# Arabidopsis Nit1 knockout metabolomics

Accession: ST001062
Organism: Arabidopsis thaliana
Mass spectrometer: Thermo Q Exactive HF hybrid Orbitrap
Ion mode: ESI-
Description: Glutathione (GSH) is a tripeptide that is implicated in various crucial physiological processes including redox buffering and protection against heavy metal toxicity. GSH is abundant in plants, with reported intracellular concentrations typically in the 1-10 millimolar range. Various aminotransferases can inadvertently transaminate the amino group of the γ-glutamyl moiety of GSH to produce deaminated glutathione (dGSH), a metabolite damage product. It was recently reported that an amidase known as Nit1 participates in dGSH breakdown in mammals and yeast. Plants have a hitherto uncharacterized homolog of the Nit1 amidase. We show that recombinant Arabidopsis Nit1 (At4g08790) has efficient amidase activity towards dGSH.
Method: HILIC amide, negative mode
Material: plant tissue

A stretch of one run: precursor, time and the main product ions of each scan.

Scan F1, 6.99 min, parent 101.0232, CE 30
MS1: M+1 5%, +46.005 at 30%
[58.9241,45]|[73.0283,100]|[101.0232,63]

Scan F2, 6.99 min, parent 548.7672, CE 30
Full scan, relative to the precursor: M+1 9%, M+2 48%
[128.9586,100]|[212.9204,3]|[296.8818,7]|[328.6529,2]

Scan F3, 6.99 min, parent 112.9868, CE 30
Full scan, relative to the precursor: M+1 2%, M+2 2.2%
[50.9424,87]|[68.8241,100]|[83.8156,95]|[90.9707,91]|[93.9279,86]

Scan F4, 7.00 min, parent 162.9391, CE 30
[61.9870,100]

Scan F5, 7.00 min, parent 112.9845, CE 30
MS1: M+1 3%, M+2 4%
[51.6871,58]|[60.9491,60]|[67.7688,62]|[69.6794,66]|[72.1505,66]|
[81.9140,67]|[85.0285,100]|[99.3785,72]

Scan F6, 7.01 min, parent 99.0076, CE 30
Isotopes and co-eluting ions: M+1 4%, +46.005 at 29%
[52.9329,6]|[71.0126,100]|[78.9644,11]|[99.0073,12]

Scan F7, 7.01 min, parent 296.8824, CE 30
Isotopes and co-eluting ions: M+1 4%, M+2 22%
[128.9586,100]

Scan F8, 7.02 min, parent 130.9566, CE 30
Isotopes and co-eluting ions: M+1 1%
[60.7385,99]|[63.4158,92]|[87.8881,100]|[94.6892,87]

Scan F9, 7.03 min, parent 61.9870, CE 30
[61.9870,100]

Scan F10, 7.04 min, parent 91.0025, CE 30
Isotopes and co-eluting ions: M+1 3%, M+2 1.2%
[53.4402,71]|[63.7784,76]|[85.1375,100]

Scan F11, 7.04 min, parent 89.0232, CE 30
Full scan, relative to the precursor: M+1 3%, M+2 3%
[59.0127,28]|[59.3695,14]|[71.0127,26]|[89.0233,100]

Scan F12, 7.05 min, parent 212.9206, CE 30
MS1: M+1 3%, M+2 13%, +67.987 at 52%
[64.9691,16]|[128.9587,100]

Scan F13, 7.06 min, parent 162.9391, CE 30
[61.9870,100]

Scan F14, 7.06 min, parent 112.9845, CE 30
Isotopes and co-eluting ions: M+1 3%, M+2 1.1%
[75.6917,63]|[84.7198,51]|[85.0284,100]

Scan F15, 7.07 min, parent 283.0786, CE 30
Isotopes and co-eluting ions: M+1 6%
[61.9871,100]|[112.9846,2]|[150.0408,2]

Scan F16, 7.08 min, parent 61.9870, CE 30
[61.9870,100]

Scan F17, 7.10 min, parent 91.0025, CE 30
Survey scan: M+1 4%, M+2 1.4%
[56.0322,77]|[75.1599,76]|[78.3546,100]|[87.5488,73]|[89.2378,79]

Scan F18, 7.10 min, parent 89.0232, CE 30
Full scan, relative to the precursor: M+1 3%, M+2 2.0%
[59.0126,26]|[71.7636,11]|[75.2488,10]|[85.2093,11]|[89.0233,100]

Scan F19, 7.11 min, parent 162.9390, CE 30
[61.9870,100]

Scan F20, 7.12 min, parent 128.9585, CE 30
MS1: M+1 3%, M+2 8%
[57.0333,55]|[67.0176,100]|[121.9799,39]

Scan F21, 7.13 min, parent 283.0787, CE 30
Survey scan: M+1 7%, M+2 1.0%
[61.9871,100]|[112.9848,3]

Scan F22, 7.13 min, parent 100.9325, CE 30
[58.9605,6]|[59.0125,8]|[73.0282,10]|[97.9209,6]|[100.9325,100]

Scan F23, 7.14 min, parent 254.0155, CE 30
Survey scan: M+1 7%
[61.9871,100]

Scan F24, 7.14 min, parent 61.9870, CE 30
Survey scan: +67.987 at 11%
[61.9870,100]

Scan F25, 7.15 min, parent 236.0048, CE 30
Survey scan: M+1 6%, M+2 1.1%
[61.9871,100]|[142.9974,10]

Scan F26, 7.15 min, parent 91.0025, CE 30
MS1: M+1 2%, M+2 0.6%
[77.3985,77]|[78.0940,85]|[81.8396,80]|[83.3994,75]|[88.9783,100]

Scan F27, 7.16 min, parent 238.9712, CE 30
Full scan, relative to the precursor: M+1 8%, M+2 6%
[61.9870,100]|[94.0286,23]|[138.0187,52]|[217.0536,3]

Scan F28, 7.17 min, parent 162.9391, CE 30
[61.9871,100]

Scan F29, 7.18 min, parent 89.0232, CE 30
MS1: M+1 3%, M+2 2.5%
[59.0127,24]|[89.0233,100]

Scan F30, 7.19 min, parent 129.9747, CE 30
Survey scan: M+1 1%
[54.3461,5]|[61.9871,100]|[75.6713,5]|[82.8452,4]|[125.6010,5]
